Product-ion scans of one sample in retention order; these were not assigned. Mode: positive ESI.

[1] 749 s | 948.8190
226.9498 100
744.8434 45
540.8966 33
809.8741 27
676.8660 24
634.9019 22
242.9241 21
674.9002 20
892.7162 19
855.9443 19
504.2848 19
673.9011 19
498.8973 18
566.8936 18
225.9463 18
362.9355 18
678.9169 18
947.0597 18
607.9493 17
287.1456 17
472.9184 17
686.8370 17
608.9213 16
610.8972 16
678.9395 16
848.2816 16
129.9875 16
605.9088 16

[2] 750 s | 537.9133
129.9868 100
200.9558 96
265.9649 59
158.9672 55
135.0070 29
366.9054 29
434.8972 29
302.9862 28
269.3016 27
535.3167 27
226.9490 27
379.0468 26
128.9571 26
394.8543 26
150.1289 25
282.2798 24
441.2914 24
254.2876 24
282.3150 24
476.9042 24
130.9878 22
433.2594 22
492.5488 22
232.8944 21
493.5450 19
179.1030 18
483.5376 18
536.3309 18

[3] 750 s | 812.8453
150.1292 100
226.9545 45
608.8737 24
605.8975 23
537.9314 20
151.1314 18
540.8839 16
336.9280 16
498.9004 16
430.9121 14
469.9294 14
474.9388 14
799.8342 13
634.8730 13
202.9565 12
159.0384 12
472.9011 11
197.9747 11
676.8774 10
650.8930 10
158.9732 10
135.1037 10
200.9582 10
606.9144 10
227.9640 9
402.9471 9
494.3544 9
404.9089 9

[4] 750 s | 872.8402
226.9525 100
430.9144 59
158.9611 49
838.8435 45
437.8657 39
739.0594 37
401.9569 37
619.5357 37
301.8925 35
598.9635 35
798.3265 34
297.9323 31
242.9258 31
363.9273 31
227.9581 30
462.8708 30
814.8760 30
871.0912 30
343.2228 27
362.9360 27
498.9039 27
817.8102 27
271.0320 26
472.9141 26
737.8047 26
725.8365 25
294.9359 25
532.8613 25

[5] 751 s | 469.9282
129.9878 100
197.9783 96
200.9491 93
265.9601 75
221.9673 53
273.1495 46
360.9712 46
131.9896 43
158.9681 40
206.1588 40
200.0692 36
386.1862 35
403.2468 35
404.2465 35
242.9444 32
266.9715 26
352.8724 24
467.3776 19
197.0880 11
215.1094 5

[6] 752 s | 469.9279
129.9887 100
200.9506 48
265.9678 27
158.9618 25
185.0024 24
90.9750 24
339.2084 20
177.0925 20
241.9775 20
277.1472 20
197.9778 18
223.0925 18
268.1369 17
352.1550 15
249.0624 12
266.9650 12
463.6805 11

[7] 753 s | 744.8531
469.9293 100
404.9204 97
336.9330 97
472.9098 85
430.9201 67
226.9537 64
608.8810 52
362.9272 49
265.9593 44
537.9240 41
406.9473 39
401.9420 38
540.8953 38
474.9435 36
541.9177 36
607.4685 35
469.9627 34
158.9684 31
270.9810 31
566.9069 31
232.9005 30
336.0160 30
676.5891 29
473.9084 28
242.9382 28
592.5078 27
338.9628 26
431.9141 26

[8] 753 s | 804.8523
226.9552 100
158.9662 60
396.8857 33
648.3466 32
692.8482 32
713.5993 30
378.9016 29
431.9198 29
449.8994 28
235.1321 27
380.9439 27
420.8882 27
667.5302 27
265.9644 27
393.9571 26
669.1870 24
770.8585 24
462.8880 24
530.8694 24
420.9168 23
512.9022 23
634.8568 23
200.9485 23
354.8904 23
670.6241 23
802.2112 23
555.0895 22
681.0908 22

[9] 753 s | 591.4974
591.4978 100
158.9639 41
322.8715 31
589.3910 29
230.9178 25
135.0009 25
455.1405 24
226.9518 22
502.8945 22
588.5391 22
150.1264 22
270.9796 21
285.1252 21
527.7970 21
422.8749 20
579.8596 20
589.5633 20
455.3274 20
263.1287 18
531.3923 18
236.1311 17
371.8779 17
235.1413 16
275.1926 16
324.3537 16
366.8977 16
436.8899 16
299.0567 16

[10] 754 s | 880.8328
226.9562 100
673.8956 57
608.8776 44
540.8945 42
676.8735 42
430.9092 42
566.8927 40
430.9332 38
744.8382 35
217.1018 33
469.9264 33
472.9016 31
311.9483 30
741.8683 30
362.9308 27
401.9411 27
743.3073 26
813.2520 26
743.3995 25
746.8533 25
338.9665 24
603.1938 24
609.8868 24
776.7630 24
812.8980 24
345.1502 23
541.8945 23
605.9005 23

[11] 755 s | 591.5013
591.4930 100
589.4344 27
298.9156 24
265.9632 22
285.1291 22
135.0078 21
554.5411 20
589.3269 20
555.4084 19
136.0097 19
252.9090 18
367.9048 18
249.1723 18
337.9926 18
453.1175 18
395.2301 18
523.8813 17
179.1643 17
388.9250 17
226.9522 16
283.3206 15
309.1488 15
329.1780 15
129.9875 15
362.9249 15
404.9070 15
589.3798 14
554.8973 13

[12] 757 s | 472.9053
471.3408 100
200.9506 69
135.0011 48
225.0587 44
242.9288 39
269.1089 38
158.9667 37
288.1988 34
290.8944 33
150.1240 32
129.9828 31
198.9953 28
407.2130 27
159.9709 26
362.0345 26
402.2802 26
197.9775 25
398.8745 25
226.9466 21
160.9289 13

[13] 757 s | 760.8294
184.0753 100
226.9534 88
216.9230 53
158.9642 53
362.9280 41
289.9414 38
352.8985 36
488.8827 36
195.1121 35
265.9794 34
702.8372 34
270.9787 33
542.9282 32
271.1140 31
401.2072 31
135.0019 29
492.8378 29
431.9359 29
706.8422 28
150.1435 28
421.9260 28
231.0605 27
434.9014 27
134.0163 26
267.0202 26
200.9519 25
229.9607 25
518.8781 25

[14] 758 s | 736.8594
362.9252 100
158.9664 96
381.3003 96
226.9511 93
227.9543 68
430.9142 52
498.8980 48
603.3063 46
268.9685 45
530.8464 45
311.1537 39
378.8995 39
507.8755 38
704.8806 37
270.9800 36
566.8754 36
573.0600 36
272.9850 36
675.1568 35
242.9237 34
541.8853 32
601.2110 32
583.7816 31
635.8651 31
278.9758 28
295.9569 28
532.8935 28
294.9295 27

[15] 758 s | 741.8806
265.9631 100
336.9282 45
200.9531 40
226.9550 40
401.9433 27
381.3013 23
469.9390 19
738.8028 19
398.2428 18
366.8940 17
362.9477 17
382.3059 17
404.9211 17
430.9196 16
227.9549 15
184.0805 15
441.9397 15
362.9224 15
287.0951 14
343.9164 14
437.1869 14
738.4969 14
202.9962 13
403.0270 13
158.9644 13
268.9620 13
472.9096 13
135.0019 13

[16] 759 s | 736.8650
226.9535 100
430.9156 58
242.9247 31
381.3030 22
174.9379 21
326.8783 20
363.9151 20
568.8704 20
400.9082 20
634.8948 20
362.9290 19
378.9305 19
294.9450 18
671.3097 18
733.5704 18
330.9026 18
378.8957 18
567.8930 18
243.9380 17
478.9142 17
420.8801 17
502.8690 17
226.0181 16
226.7398 16
593.4238 16
333.9579 16
451.1413 16
566.8832 16

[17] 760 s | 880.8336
605.9071 100
608.8802 87
226.9554 81
430.9140 78
744.8654 56
469.9263 45
702.8610 45
793.9913 44
158.9631 43
741.8815 43
310.9115 43
227.9521 42
474.9482 42
150.1338 40
684.8043 40
789.7406 40
556.8587 39
362.9196 38
676.8774 36
489.0323 35
499.0516 35
812.8071 35
502.8780 35
540.9128 35
831.8536 35
838.7617 33
217.1048 33
540.8789 33

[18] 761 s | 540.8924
200.9536 100
226.9519 55
254.2826 42
265.9659 40
135.0036 39
129.9899 33
538.5936 32
322.9680 24
132.9907 24
197.9775 24
256.2910 23
283.3273 22
352.3903 21
293.2651 20
520.5976 20
375.3786 20
482.5447 19
270.9927 19
282.3132 18
492.4402 18
209.0838 18
311.0800 17
276.9352 16
158.9656 16
422.8708 15
436.5008 15
497.3724 15
281.0039 15

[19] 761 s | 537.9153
200.9532 100
226.9507 66
129.9883 62
158.9630 52
535.3174 50
265.9618 33
174.1097 31
131.0022 27
230.9305 27
174.9326 25
492.5374 24
535.3542 24
197.9794 24
398.7036 23
198.9644 22
219.0975 22
90.9712 21
286.3267 20
425.2027 20
132.9861 20
378.9034 20
366.9016 20
406.9038 20
434.3828 20
422.4739 19
162.9397 19
282.3192 19
298.9172 19

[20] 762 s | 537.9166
200.9532 100
158.9666 74
129.9913 40
265.9626 29
226.9539 27
282.3237 23
436.4010 22
519.5220 20
352.3940 19
436.5049 19
130.9901 18
254.2770 18
135.0112 18
305.2456 18
336.9359 17
107.9705 17
197.0825 17
520.5840 17
269.0012 16
283.3240 16
301.2254 15
242.9320 15
470.8260 15
521.6039 14
308.9005 14
329.1672 14
338.3695 14
197.9803 14

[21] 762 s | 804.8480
226.9537 100
158.9633 29
430.9230 26
702.8796 24
451.9067 23
294.9427 22
531.3326 22
422.8831 21
257.0785 20
537.9130 20
571.9124 20
265.9674 19
802.4592 18
535.1517 18
255.1198 17
328.0344 17
362.9361 17
530.8510 17
692.8640 17
135.0042 16
393.9137 16
465.2225 16
498.9070 16
333.9398 16
676.8696 16
242.9258 15
243.9536 15
311.9265 15

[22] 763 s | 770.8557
226.9545 100
362.9278 53
430.9182 52
158.9658 28
294.9413 20
227.9545 16
498.8970 12
634.8791 10
363.9358 9
431.9171 9
434.8931 8
566.8944 8
260.1606 7
434.0054 6
472.9227 6
200.9510 6
240.9230 6
300.0280 6
691.8637 5
420.8956 5
432.9198 5
184.0724 5
454.2875 5
459.8998 5
434.2086 5
598.8564 5
611.2366 5
135.0019 5

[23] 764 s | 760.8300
226.9545 100
420.8936 49
352.8937 28
184.0810 26
158.9650 25
362.9276 25
430.9079 23
265.9607 21
216.9259 20
534.8663 17
676.8747 16
197.9719 15
310.9185 15
381.2935 14
185.0775 13
421.1537 13
235.0925 13
140.9582 13
419.8885 13
294.9341 12
336.9305 12
377.9162 12
255.9374 12
227.9581 11
608.8575 11
202.9934 11
405.9168 11
540.8989 11

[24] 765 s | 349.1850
349.1845 100
137.1097 24
100.9557 23
346.3307 21
233.1132 19
347.2498 19
230.0663 19
145.9639 17
240.0495 15
347.2090 15
291.2272 13
213.0071 11
253.1401 9

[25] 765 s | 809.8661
150.1295 100
226.9534 64
265.9656 51
336.9286 33
472.9030 31
135.1037 26
430.9276 26
158.9644 25
404.9184 24
362.9258 16
184.0751 15
401.9421 15
651.8784 14
219.0238 14
377.0539 14
436.1848 13
244.9244 13
398.9443 13
582.8538 12
200.9515 12
468.1007 12
469.9253 12
722.8691 12
744.7784 12
571.8981 12
606.5663 12
161.1107 11
381.1148 11

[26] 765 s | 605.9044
200.9534 100
265.9620 45
226.9536 39
158.9642 21
336.9233 18
309.1348 16
415.8365 13
446.9114 13
523.2210 13
575.5018 12
146.9924 12
261.1245 12
268.9783 11
242.9847 11
197.9737 11
249.1598 11
294.9307 11
373.1070 11
439.1534 11
277.1837 11
603.4022 11
336.9652 10
391.3070 10
144.9294 10
465.2159 10
291.1491 10
362.9249 10
335.1118 10

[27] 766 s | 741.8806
226.9530 100
265.9628 80
336.9318 49
362.9263 39
200.9517 32
404.9178 32
242.9351 30
430.9142 27
447.9259 26
270.9862 25
420.9046 21
135.0088 19
294.9395 18
413.2715 18
388.8818 18
264.9397 17
509.8823 17
515.9083 17
591.0796 17
239.9694 17
297.1290 17
684.5023 17
198.9785 17
738.8214 17
363.1828 16
282.1694 15
514.9028 15
705.8637 15

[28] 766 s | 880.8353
540.8907 100
226.9538 97
469.9317 91
336.9321 76
430.9167 70
607.9139 70
265.9559 69
634.8649 62
242.9351 55
678.8852 52
608.8801 51
872.8307 51
608.8661 50
634.9370 49
103.0158 48
135.0019 45
158.9681 45
611.2366 45
647.5563 45
352.9098 44
537.8918 43
774.7785 43
540.9545 42
542.9374 42
674.8892 42
363.9379 42
362.9169 41
611.0005 41

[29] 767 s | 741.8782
226.9516 100
200.9545 75
265.9685 70
336.9307 61
294.9377 29
404.9144 28
362.9301 23
288.9223 18
120.9887 18
174.9563 17
352.1438 17
321.1965 17
472.9031 17
107.0089 16
268.9384 16
437.1758 16
509.2533 16
537.9147 16
244.9867 15
266.9747 15
375.9393 15
381.0060 15
420.9087 15
462.8622 15
227.9611 14
312.9114 14
370.2180 14
579.8979 14

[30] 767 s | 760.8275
184.0744 100
226.9520 82
352.9056 41
216.9251 32
200.9549 28
420.8871 26
566.8596 22
270.9881 21
362.9259 20
311.0018 20
430.9119 19
404.9194 18
353.9013 18
712.5204 18
310.0032 17
698.8593 17
215.0306 17
370.8730 17
637.9143 16
146.9659 16
286.9065 16
294.9375 16
298.9156 16
340.9296 16
488.8670 16
556.8399 16
480.9154 16
129.9841 15

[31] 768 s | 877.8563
226.9546 100
265.9656 66
158.9659 58
469.9279 58
401.9426 57
336.9270 47
430.9113 45
404.9198 44
473.9179 42
472.9022 39
217.1003 38
540.8957 36
537.9142 36
294.9487 35
220.9928 32
362.9283 31
609.9186 31
451.2850 30
235.1047 29
132.9861 27
608.8720 27
780.5610 27
403.9144 26
516.9078 25
513.9529 25
466.2381 24
498.9066 24
787.8569 24

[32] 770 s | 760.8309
226.9514 100
184.0728 79
158.9651 57
294.9429 54
336.9287 54
430.9135 46
265.9663 36
216.9246 34
284.9678 33
396.9372 33
200.9505 33
694.6042 33
422.8927 32
131.0744 31
268.9359 31
160.9693 30
235.1108 29
491.8663 29
253.1052 29
353.0631 28
758.5854 28
354.8979 27
490.8780 27
542.9235 27
757.7184 27
281.9421 27
431.9059 26
634.8969 26

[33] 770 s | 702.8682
226.9543 100
362.9319 25
158.9628 17
430.9167 11
227.9550 10
294.9373 8
431.9224 5
265.9642 4
295.9466 4
150.1289 4
364.9316 3
564.8097 3
226.8746 3
363.9251 3
498.8826 3
647.3790 3
670.3870 3
371.1644 3

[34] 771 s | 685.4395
685.4428 100
226.9513 93
683.4277 39
430.9138 38
216.9171 35
265.9631 27
294.9364 26
419.2770 26
648.7977 26
540.8989 24
532.8338 23
161.0147 23
383.1495 23
158.9832 22
469.9368 21
287.1693 21
521.9335 21
420.8760 21
362.9287 20
559.1293 20
207.0542 20
410.8637 20
434.8931 19
515.9038 19
158.9594 19
496.3122 19
487.1636 18
624.5789 18

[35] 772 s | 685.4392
685.4354 100
216.9259 32
200.9518 30
366.9081 29
129.9863 24
344.8877 18
226.9556 17
463.9247 17
598.8466 16
150.1301 16
192.1820 16
682.4627 16
298.9122 15
318.1754 15
432.9198 15
530.8513 15
444.9865 15
566.8832 15
158.9619 14
285.9261 14
297.2800 14
390.8505 13
434.8972 13
465.2116 13
619.5178 13
650.4361 13
295.9467 13
430.9303 13

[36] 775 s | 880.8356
226.9525 100
401.9436 62
158.9665 55
469.9360 50
472.9042 46
474.9350 40
265.9675 35
540.8945 32
217.9530 29
430.9166 27
124.1238 25
294.9560 25
404.9217 25
571.2225 23
321.2607 22
490.8737 21
878.6849 21
855.8629 20
177.1136 20
362.9286 20
819.6414 20
135.0005 19
336.9275 19
406.9405 18
498.9041 18
270.9839 18
542.9406 17
476.8781 17

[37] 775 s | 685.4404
685.4430 100
226.9502 82
298.9191 32
683.4182 31
617.5311 29
353.2800 28
343.2191 27
649.9337 27
324.9812 26
683.4260 25
336.9308 24
342.8763 24
287.0310 24
407.1849 24
147.1227 23
365.1539 23
295.9604 23
681.4066 23
158.9681 21
488.8871 21
678.7815 20
366.9138 19
649.3757 19
409.8760 19
300.9181 19
404.9270 18
518.4293 18
556.8680 18

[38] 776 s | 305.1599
212.2384 100
305.1624 64
91.0624 56
91.0795 52
91.0491 50
150.1338 45
187.1226 45
303.1837 44

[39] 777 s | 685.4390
685.4332 100
226.9514 98
200.9551 36
294.9512 34
370.2332 31
683.4185 28
175.9607 27
266.9910 26
336.9272 25
231.9357 24
255.9279 24
618.5157 24
362.9257 24
620.5219 24
679.8448 24
267.9805 23
483.9710 23
541.9084 23
298.9234 22
556.4220 22
158.9618 22
529.0276 22
355.0103 21
465.2345 21
276.9385 21
432.8494 21
568.9083 21
681.4388 21

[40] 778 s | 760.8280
226.9530 100
184.0721 73
352.9019 52
434.8972 30
540.8943 28
218.9208 26
362.9268 23
354.9077 21
216.9238 21
329.2466 20
158.9706 20
420.8759 19
757.8433 19
544.8589 18
446.8946 18
609.8853 18
443.9250 17
266.0130 16
758.5755 16
337.9377 16
284.9155 15
489.0851 15
265.9607 15
702.8583 15
714.5991 15
738.4860 15
566.8927 15
404.9190 14

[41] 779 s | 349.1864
349.1862 100
129.9897 25
217.0197 19

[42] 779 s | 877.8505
226.9547 100
472.9021 65
540.9034 44
430.9167 44
266.9389 33
216.9240 29
333.9579 28
336.8592 28
158.9628 27
227.9597 27
469.9066 27
211.1146 27
200.9603 25
294.9500 25
674.8259 24
608.8743 24
702.8583 24
605.8362 23
844.7726 23
469.9378 22
106.9533 22
474.8940 22
790.5070 22
265.9691 21
336.9292 21
339.1424 21
242.9288 21
116.9340 20

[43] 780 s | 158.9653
145.0756 100
146.0793 36
117.0545 35
144.0801 26
115.0670 7

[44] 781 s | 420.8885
158.9643 100
226.9590 98
216.9254 56
419.2830 53
162.0442 48
266.1494 48
217.0725 46
218.9155 46
235.1046 46
294.9409 45
401.2111 45
355.1641 44
240.9215 42
150.1289 41
249.1409 41
283.2034 40
365.1843 40
241.9125 36
308.9109 36
348.9058 36
321.1465 34
353.2669 30
351.2219 25
217.1927 22
349.1624 22
354.2233 19
401.2430 16
130.0964 5

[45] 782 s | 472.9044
200.9527 100
177.0051 75
90.9807 67
330.8877 62
135.0015 56
111.0989 55
338.1718 55
208.9469 55
275.0969 53
197.0778 50
471.3212 49
373.1877 46
158.9610 42
270.9847 41
308.9074 41
359.1660 41
202.9934 40
178.0737 40
323.1433 40
268.9981 37
298.9225 37
416.1734 34
197.9775 34
348.8947 32
186.9947 31
200.0608 30
247.9612 30
265.9546 29

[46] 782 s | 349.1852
349.1897 100
164.1461 28
255.1452 27
317.2212 24
261.1342 23
293.1425 22
122.0945 22
148.1117 22
240.0619 19
228.0302 16
164.9375 16
257.9024 14
232.1357 3

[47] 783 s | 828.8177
226.9526 100
430.9165 71
566.9056 68
420.8916 66
556.8667 64
558.8624 52
624.8972 50
164.1436 49
692.8491 49
270.9846 45
472.9208 45
404.9205 43
826.5735 41
623.7932 40
158.9626 39
296.9953 39
425.8842 39
446.8987 39
295.0025 39
353.1977 38
826.7242 38
263.1255 37
338.9628 36
420.8565 36
557.8641 36
352.8969 36
406.9439 36
724.3092 36

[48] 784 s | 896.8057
226.9528 100
158.9658 53
556.8645 50
420.9006 47
352.8991 40
490.8760 33
430.9142 29
488.8706 23
267.9739 23
362.9256 23
421.9423 22
644.3140 21
624.8552 20
354.8995 19
200.9569 18
510.8444 18
313.0663 17
621.8959 17
270.9871 17
330.0994 16
227.9431 16
558.8517 16
784.5645 15
694.7668 15
422.9649 15
489.8997 15
626.8838 15
437.1917 14

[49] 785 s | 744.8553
226.9540 100
472.9040 81
404.9205 57
158.9638 49
608.8854 38
406.9588 29
336.9315 29
200.9552 28
541.9038 27
401.9409 21
540.8974 21
610.8726 18
201.9654 17
118.9809 15
184.0751 14
271.9699 14
216.9142 14
311.9370 14
197.9831 13
327.0043 13
432.9190 13
500.9161 13
650.2889 13
430.8890 12
583.8873 12
455.2254 12
473.9153 12
294.9375 12

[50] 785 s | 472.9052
200.9542 100
158.9655 54
242.9210 48
268.1336 32
200.0621 30
240.9322 30
448.8025 30
301.1460 27
312.8692 26
398.8745 26
116.0554 25
226.9586 25
427.2735 24
216.9200 24
330.9032 24
270.9731 23
310.9360 23
471.3918 23
129.9883 22
406.2056 22
471.3400 22
340.1474 21
134.9973 20
265.9059 19
202.9906 18
471.2409 15
224.8826 15
265.9579 15

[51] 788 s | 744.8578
336.9303 100
200.9534 58
404.9155 28
226.9529 28
472.9112 19
268.9440 16
540.8979 15
337.9325 13
227.9571 10
430.9151 9
242.9323 9
362.9342 9
660.8455 8
650.8860 7
723.4792 7
379.9152 7
378.9282 7
434.9059 7
582.8922 7
514.8892 7
158.9658 7
294.9419 7
184.0754 6
442.2702 6
201.9569 6
405.9235 6
146.9876 6
406.9539 6

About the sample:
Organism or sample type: Homo sapiens
Instrument: maXis
Study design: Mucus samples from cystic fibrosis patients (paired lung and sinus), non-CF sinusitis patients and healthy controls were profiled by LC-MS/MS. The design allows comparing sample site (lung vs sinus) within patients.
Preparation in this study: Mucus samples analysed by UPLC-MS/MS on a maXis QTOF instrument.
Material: sinus mucus
Data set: CF sinusitis samples
Repository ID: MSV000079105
